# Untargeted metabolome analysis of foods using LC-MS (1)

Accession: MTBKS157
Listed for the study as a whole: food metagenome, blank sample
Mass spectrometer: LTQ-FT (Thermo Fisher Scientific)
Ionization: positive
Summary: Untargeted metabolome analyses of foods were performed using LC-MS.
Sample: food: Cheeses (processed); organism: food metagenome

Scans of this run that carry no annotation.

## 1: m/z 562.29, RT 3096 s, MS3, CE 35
#mass	RA %
245.101	4
261.965	4
316.190	4
349.271	6
392.268	21
415.207	11
420.390	13
425.266	2
435.375	2
437.303	2
463.280	28
465.167	2
475.295	3
489.358	4
491.341	32
493.318	6
517.309	15
534.309	100
544.445	13

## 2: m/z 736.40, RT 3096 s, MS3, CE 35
#mass	RA %
227.011	12
228.112	3
245.181	2
326.121	26
327.189	14
425.420	6
426.317	9
453.229	4
454.137	4
471.251	10
472.327	9
491.256	45
492.253	78
542.604	8
543.480	11
553.300	7
570.292	36
571.335	100
638.991	7
639.654	2
690.435	2
718.402	10

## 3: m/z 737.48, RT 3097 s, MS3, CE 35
#mass	RA %
228.041	6
229.084	6
244.628	3
246.055	6
326.112	28
327.240	11
328.387	5
344.170	3
425.442	13
426.368	6
427.381	3
429.148	4
454.432	8
455.292	12
457.155	2
472.435	11
473.103	3
474.239	3
475.356	5
491.337	38
492.255	87
493.400	74
543.225	4
544.349	18
553.340	2
554.529	5
570.280	14
571.299	40
572.367	100
639.628	4
640.518	9
643.281	2
719.431	24

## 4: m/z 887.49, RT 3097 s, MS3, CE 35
#mass	RA %
326.287	7
425.264	11
453.344	6
455.246	5
471.428	20
473.273	4
496.406	6
526.491	12
534.258	4
542.348	7
544.376	12
552.129	5
562.398	13
570.409	15
572.499	11
597.423	7
600.244	6
615.340	11
625.428	21
633.408	5
641.496	16
643.537	50
661.346	6
674.308	13
695.236	8
717.375	30
719.210	6
722.636	6
740.686	9
745.404	23
770.519	17
788.513	26
816.429	26
842.103	9
859.490	100
869.571	67

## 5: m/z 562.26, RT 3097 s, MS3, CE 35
#mass	RA %
245.025	3
262.017	4
349.437	3
387.218	2
392.261	13
415.249	6
420.300	11
463.211	17
465.183	4
473.588	2
475.419	5
491.352	32
493.351	6
517.358	11
534.384	100
544.378	17

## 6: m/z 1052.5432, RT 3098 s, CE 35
#mass	RA %
471.276	2
491.254	18
542.390	2
562.310	5
570.414	12
641.340	3
643.331	2
735.365	100
788.451	11
806.409	30
869.560	3
887.513	49
1034.481	5

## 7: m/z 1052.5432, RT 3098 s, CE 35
#mass	RA %
326.080	3
471.253	2
491.249	21
492.283	6
562.369	5
563.406	3
570.277	13
571.426	4
641.318	4
642.400	2
735.386	100
736.421	70
788.363	9
789.515	7
806.459	26
807.459	18
860.634	2
869.492	2
887.432	47
888.456	39
1034.553	3
1035.515	4

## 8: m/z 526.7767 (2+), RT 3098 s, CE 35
#mass	RA %
166.099	7
247.050	8
265.142	3
318.199	12
415.310	3
430.347	3
444.215	20
491.289	60
503.763	3
534.225	4
562.372	71
638.285	3
735.457	29
788.487	28
806.585	4
887.456	100
888.421	2
935.406	3

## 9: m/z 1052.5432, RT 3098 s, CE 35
#mass	RA %
471.307	2
491.222	13
492.327	12
493.269	4
543.347	2
562.352	4
563.307	6
570.347	7
571.478	8
572.458	4
735.392	42
736.398	100
737.496	37
788.606	5
789.461	9
790.422	4
806.452	9
807.454	29
808.512	12
860.489	2
870.385	2
887.627	11
888.491	52
889.460	25
1035.508	4
1036.585	4

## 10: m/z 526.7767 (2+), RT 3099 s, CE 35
#mass	RA %
166.127	8
219.194	3
247.084	7
265.188	5
318.100	16
318.981	2
415.248	3
430.255	4
444.391	34
491.299	63
492.375	13
503.983	3
517.799	3
562.284	83
563.371	22
638.359	3
641.569	2
659.400	2
735.343	33
736.482	7
788.329	21
789.505	6
806.435	2
887.459	100
888.528	46

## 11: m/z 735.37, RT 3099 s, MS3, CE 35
#mass	RA %
227.078	9
326.127	22
425.196	14
453.086	4
471.287	12
473.354	5
491.375	100
542.424	14
552.385	4
570.267	92
638.317	4
717.478	4

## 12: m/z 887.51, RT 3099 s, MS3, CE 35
#mass	RA %
326.099	8
384.066	5
425.232	15
453.084	32
455.108	5
471.304	27
473.484	7
483.287	5
488.277	6
544.381	12
552.125	8
562.407	20
570.208	15
572.250	5
598.331	9
616.263	5
625.445	15
641.445	21
642.914	11
643.566	46
661.285	12
695.407	6
699.388	5
717.368	44
722.265	5
740.530	9
745.396	18
770.470	27
772.440	9
788.476	37
790.457	5
816.295	25
842.473	8
859.442	100
869.336	79
869.975	5

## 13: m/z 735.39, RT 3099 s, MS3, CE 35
#mass	RA %
227.173	13
326.212	31
425.311	14
443.385	2
453.072	4
471.202	19
473.142	3
491.350	89
542.350	18
570.348	100
638.542	8
699.348	2
717.569	7

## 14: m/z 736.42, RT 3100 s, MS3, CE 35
#mass	RA %
227.077	8
239.262	2
265.291	2
326.239	16
327.177	13
426.406	10
453.331	7
454.051	6
471.234	6
472.203	11
491.319	49
492.362	100
543.345	17
570.315	31
571.415	68
639.410	4
718.461	8

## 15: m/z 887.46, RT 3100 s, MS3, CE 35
#mass	RA %
326.252	7
425.423	8
471.283	20
473.438	13
517.582	8
524.339	6
542.505	20
544.235	9
552.204	8
562.348	21
570.408	24
572.413	20
595.243	10
613.165	6
615.324	12
616.315	7
623.206	12
625.369	19
641.467	17
642.877	16
643.511	100
659.398	6
661.465	23
699.183	14
717.540	34
719.460	16
742.133	6
745.341	25
770.378	17
788.394	57
798.502	6
816.491	41
842.657	12
851.566	10
859.420	89
869.474	82

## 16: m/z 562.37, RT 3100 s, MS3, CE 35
#mass	RA %
245.146	7
262.148	3
316.132	2
318.166	3
349.239	5
392.261	17
415.260	6
420.198	10
443.255	4
463.210	20
475.115	3
489.321	2
491.274	25
493.245	5
517.149	15
534.377	100
544.258	13

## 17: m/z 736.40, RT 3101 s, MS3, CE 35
#mass	RA %
227.033	8
228.143	2
326.151	26
327.207	22
425.168	6
426.287	8
453.375	2
454.273	8
471.106	4
472.309	8
473.449	4
491.336	62
492.325	80
525.031	2
543.297	13
552.191	2
553.437	4
570.247	37
571.308	100
639.327	3
690.539	2
718.352	5

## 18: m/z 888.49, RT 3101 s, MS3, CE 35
#mass	RA %
326.218	13
397.186	9
425.217	9
454.079	11
472.242	23
473.428	14
491.317	20
527.392	17
553.390	22
563.212	31
571.382	39
573.620	9
589.642	11
602.276	9
615.474	21
642.391	14
643.448	32
644.333	45
662.334	25
690.317	14
717.417	10
718.432	55
720.493	10
741.291	13
746.316	31
770.915	16
771.609	26
773.487	12
789.526	36
791.349	11
817.312	36
826.958	11
852.535	14
860.357	90
870.135	23
870.747	100

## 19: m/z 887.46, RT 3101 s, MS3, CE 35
#mass	RA %
382.497	6
427.500	7
443.511	5
453.239	14
471.318	34
501.384	7
526.484	15
528.189	6
529.256	6
534.413	6
542.318	12
544.338	15
552.397	6
553.815	6
554.493	8
562.280	13
570.413	11
572.431	11
628.161	9
633.420	14
641.381	12
643.431	62
661.192	15
674.401	11
717.383	54
745.368	14
770.359	12
772.050	7
772.768	10
788.434	36
816.570	25
842.453	8
851.675	11
859.440	100
869.018	17
869.649	73

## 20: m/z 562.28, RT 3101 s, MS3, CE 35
#mass	RA %
217.161	3
244.947	2
247.123	4
262.069	5
315.943	3
349.146	9
392.321	16
402.776	3
415.100	11
420.338	18
443.322	4
463.225	20
465.292	3
473.035	2
491.277	38
493.206	6
517.349	7
534.405	100
544.254	15

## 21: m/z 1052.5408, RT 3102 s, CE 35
#mass	RA %
326.275	2
471.339	3
472.491	2
473.269	2
491.248	12
492.219	15
493.243	9
562.295	5
563.253	5
564.325	3
570.262	5
571.357	11
572.346	8
642.427	3
643.442	3
644.349	3
735.387	38
736.420	100
737.423	71
771.371	3
788.563	4
789.356	10
790.432	9
806.454	9
807.415	26
808.520	27
860.495	3
861.497	4
870.605	2
871.569	4
887.575	13
888.469	45
889.453	55
1035.442	3
1036.615	6

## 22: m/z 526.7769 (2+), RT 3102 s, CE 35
#mass	RA %
165.990	8
219.095	3
247.081	7
265.187	4
318.175	11
430.252	2
444.338	31
491.288	79
492.397	15
503.807	3
517.935	3
534.378	4
562.299	77
563.273	19
638.295	2
735.414	30
736.499	7
788.408	25
789.454	6
806.484	4
887.417	100
888.450	43

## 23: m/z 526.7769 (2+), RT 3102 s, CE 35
#mass	RA %
166.013	9
247.081	8
248.048	2
265.147	5
318.063	18
319.215	5
394.368	3
415.186	2
430.883	4
444.483	30
491.273	80
492.288	30
493.358	4
517.761	4
518.513	3
562.283	100
563.271	44
564.318	7
638.406	3
659.410	3
660.306	2
735.432	32
736.444	21
737.527	4
788.419	20
789.371	19
790.466	3
806.236	3
807.506	3
887.463	80
888.462	85
889.490	15

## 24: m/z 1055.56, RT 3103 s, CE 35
#mass	RA %
326.222	3
472.226	3
473.248	2
491.384	10
492.367	12
493.344	8
494.253	2
543.552	2
562.477	3
563.336	6
564.443	3
570.485	4
571.368	8
572.338	5
643.376	3
644.478	2
735.587	27
736.461	66
737.413	100
738.434	29
788.874	3
789.641	5
790.465	11
791.266	3
806.646	3
807.498	18
808.508	27
809.366	9
871.560	4
872.472	2
887.651	4
888.579	24
889.482	62
890.445	23
1036.510	8
1037.551	4

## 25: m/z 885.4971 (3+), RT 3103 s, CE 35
#mass	RA %
645.752	5
1724.648	5
1740.546	6
1784.066	3
1866.318	10
1869.738	4
1890.515	19
1893.414	30
1906.360	19
1912.514	4
1913.862	23
1926.530	4
1936.224	9
1941.988	13
1945.217	5
1947.260	12
1949.488	6
1959.041	11
1962.625	12
1968.160	91
1969.092	25
1971.299	11
1973.644	9
1974.290	12
1977.117	48
1978.377	5
1979.305	4
1984.386	12
1985.150	31
1987.234	3
1990.766	100
1991.580	30
1992.992	44
1994.688	3
1996.681	40
1999.730	19

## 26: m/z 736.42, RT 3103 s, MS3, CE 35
#mass	RA %
227.076	4
228.111	3
265.238	2
326.149	21
327.178	14
425.462	8
426.355	8
444.147	3
453.290	4
454.195	9
471.303	7
472.363	11
491.273	68
492.277	88
542.302	6
543.314	15
552.464	2
553.401	6
570.380	42
571.398	100
638.414	2
639.375	7
717.877	3
718.556	5

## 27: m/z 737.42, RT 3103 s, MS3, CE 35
#mass	RA %
217.318	2
227.022	3
229.070	7
265.373	11
266.098	3
298.319	8
326.081	26
327.172	16
328.383	7
426.456	3
427.338	9
428.059	2
444.373	5
446.265	3
453.174	11
453.797	11
454.983	4
471.384	3
472.367	5
473.440	11
491.296	19
492.335	65
493.296	100
525.553	3
542.595	4
543.513	5
544.423	8
554.516	10
570.273	14
571.298	65
572.367	88
602.083	10
639.428	9
640.456	14
719.394	18

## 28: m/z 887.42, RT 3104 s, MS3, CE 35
#mass	RA %
325.841	9
358.113	9
417.304	7
425.348	21
453.240	22
471.427	18
526.282	17
542.334	13
544.442	11
552.226	20
562.519	31
570.300	36
572.506	37
613.054	7
615.908	15
623.525	9
625.566	31
630.130	11
641.400	15
643.380	83
661.523	16
673.444	8
717.220	16
719.486	8
740.646	12
745.395	32
770.215	9
788.349	56
790.722	11
798.268	12
816.195	19
842.362	14
851.680	10
859.497	76
868.964	17
869.564	100

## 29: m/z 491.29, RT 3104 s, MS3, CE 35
#mass	RA %
199.142	11
227.106	53
265.118	12
298.100	3
308.157	2
326.208	100
376.205	3
404.201	6
473.327	16

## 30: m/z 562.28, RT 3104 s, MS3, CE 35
#mass	RA %
245.172	5
262.035	3
316.088	5
349.365	6
392.332	10
415.383	7
420.078	9
420.690	4
463.340	20
465.137	4
473.302	2
475.272	2
491.280	36
493.423	4
517.371	10
534.389	100
544.230	22

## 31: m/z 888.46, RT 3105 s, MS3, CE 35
#mass	RA %
326.029	8
425.346	21
471.256	18
542.163	8
552.427	11
553.220	9
562.294	8
570.278	8
571.559	19
572.783	8
623.156	7
625.343	14
626.415	15
641.506	17
643.551	47
644.432	47
661.456	12
662.323	7
700.234	7
717.018	16
718.039	24
741.502	11
745.656	14
746.590	9
770.577	9
771.670	26
788.480	17
789.441	39
799.453	8
816.871	20
817.485	26
843.488	19
859.379	26
860.548	100
869.504	48
870.507	70

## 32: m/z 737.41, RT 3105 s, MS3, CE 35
#mass	RA %
226.974	11
229.283	4
309.350	3
326.155	19
327.278	17
328.281	9
342.269	4
425.263	4
426.349	4
427.298	10
453.252	3
454.261	6
455.114	6
471.199	3
472.288	3
473.281	14
475.362	5
491.418	33
492.320	76
493.419	74
542.297	2
543.312	16
544.359	15
553.381	3
554.442	2
555.176	4
570.444	27
571.297	42
572.312	100
572.941	2
640.271	8
701.177	2
719.498	14

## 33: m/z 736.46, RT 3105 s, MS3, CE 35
#mass	RA %
226.787	5
244.773	3
274.141	2
326.221	21
327.226	22
401.106	2
425.354	7
426.287	15
428.260	3
454.030	6
471.191	7
472.276	15
473.702	3
491.324	83
492.348	100
542.234	4
543.406	13
553.094	7
570.354	37
571.369	92
690.452	5
718.388	13

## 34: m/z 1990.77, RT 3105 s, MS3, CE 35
#mass	RA %
782.328	2
1835.733	5
1882.560	3
1884.743	5
1892.863	5
1894.401	5
1915.467	3
1927.686	3
1928.401	8
1929.723	4
1932.052	12
1940.351	8
1941.850	2
1942.917	21
1944.401	23
1951.916	18
1960.460	8
1979.024	100
1981.114	8
1982.216	9
1985.231	28
1988.669	43

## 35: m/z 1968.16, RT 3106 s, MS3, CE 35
#mass	RA %
821.302	3
1752.111	12
1782.147	2
1803.376	3
1810.875	13
1818.132	2
1822.545	3
1830.514	5
1878.987	4
1880.392	2
1920.000	39
1920.683	4
1926.131	3
1929.190	10
1934.429	2
1935.036	3
1942.728	5
1943.335	47
1947.456	26
1953.445	19
1963.087	100
1964.264	7
1965.398	9

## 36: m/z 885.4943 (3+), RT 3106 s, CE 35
#mass	RA %
583.516	3
799.581	15
835.884	20
836.818	8
1045.271	7
1057.611	10
1090.734	6
1399.784	5
1498.880	3
1597.870	9
1777.646	3
1907.605	6
1923.720	3
1933.492	23
1937.261	6
1939.870	100
1940.960	4
1943.879	3
1947.426	12
1949.842	5
1952.804	27
1957.508	29
1961.897	36
1964.819	10
1967.261	20
1969.617	66
1972.035	8
1975.183	21
1976.200	12
1979.871	7
1982.215	43
1983.428	67
1987.170	9
1993.858	12
1995.085	9
1997.404	35

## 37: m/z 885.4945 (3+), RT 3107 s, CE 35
#mass	RA %
475.234	5
566.399	18
583.368	7
749.921	19
790.887	2
799.534	80
809.527	3
829.873	8
835.838	100
836.735	4
838.448	3
873.563	3
908.489	17
933.603	4
970.332	4
1007.573	4
1032.713	10
1045.177	9
1057.582	40
1058.688	3
1081.657	2
1090.516	11
1091.201	8
1156.548	4
1203.654	7
1253.291	4
1498.803	3
1597.889	17
1598.821	2
1854.036	3
1939.787	5
1941.374	3
1957.114	3
1962.596	13
1970.341	3
1981.339	4

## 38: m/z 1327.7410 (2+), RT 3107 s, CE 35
#mass	RA %
977.214	4
1198.950	4
1271.539	7
1310.759	8
1464.153	4
1579.677	7
1639.293	5
1798.786	11
1856.902	7
1867.336	22
1893.915	4
1895.150	100
1908.554	3
1910.596	5
1913.983	11
1925.631	20
1926.415	41
1936.250	15
1941.565	5
1950.914	5
1957.685	15
1963.512	4
1967.684	6
1972.379	36
1973.674	10
1977.148	29
1978.165	9
1980.660	5
1981.626	11
1987.368	16
1988.134	16
1991.932	42
1993.086	22
1996.391	42
1997.431	3
1998.082	6

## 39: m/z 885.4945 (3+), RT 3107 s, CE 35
#mass	RA %
786.616	7
1773.261	8
1824.419	17
1845.944	6
1883.561	8
1893.675	11
1894.652	62
1907.288	53
1913.814	11
1919.673	10
1922.388	52
1925.021	27
1930.519	20
1932.157	36
1934.893	10
1938.974	18
1945.896	21
1948.262	12
1956.756	9
1960.869	17
1963.772	8
1964.596	39
1965.605	21
1967.514	13
1968.802	16
1969.964	100
1973.709	12
1974.557	66
1977.009	25
1977.888	10
1981.284	13
1982.552	8
1986.438	10
1991.411	7
1995.189	23
1997.249	8

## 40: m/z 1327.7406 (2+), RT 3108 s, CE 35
#mass	RA %
408.493	5
663.968	3
1057.901	5
1612.183	7
1727.302	4
1842.100	8
1855.222	3
1865.411	8
1894.837	7
1900.941	7
1909.982	4
1926.001	8
1926.751	12
1932.928	3
1934.330	23
1936.175	13
1940.747	15
1942.542	22
1944.777	96
1945.662	30
1957.081	26
1962.710	3
1965.029	4
1968.470	18
1971.275	8
1973.358	4
1974.909	3
1976.467	13
1977.729	11
1981.413	7
1982.463	8
1987.806	26
1989.481	82
1990.712	35
1994.982	11
1996.625	100
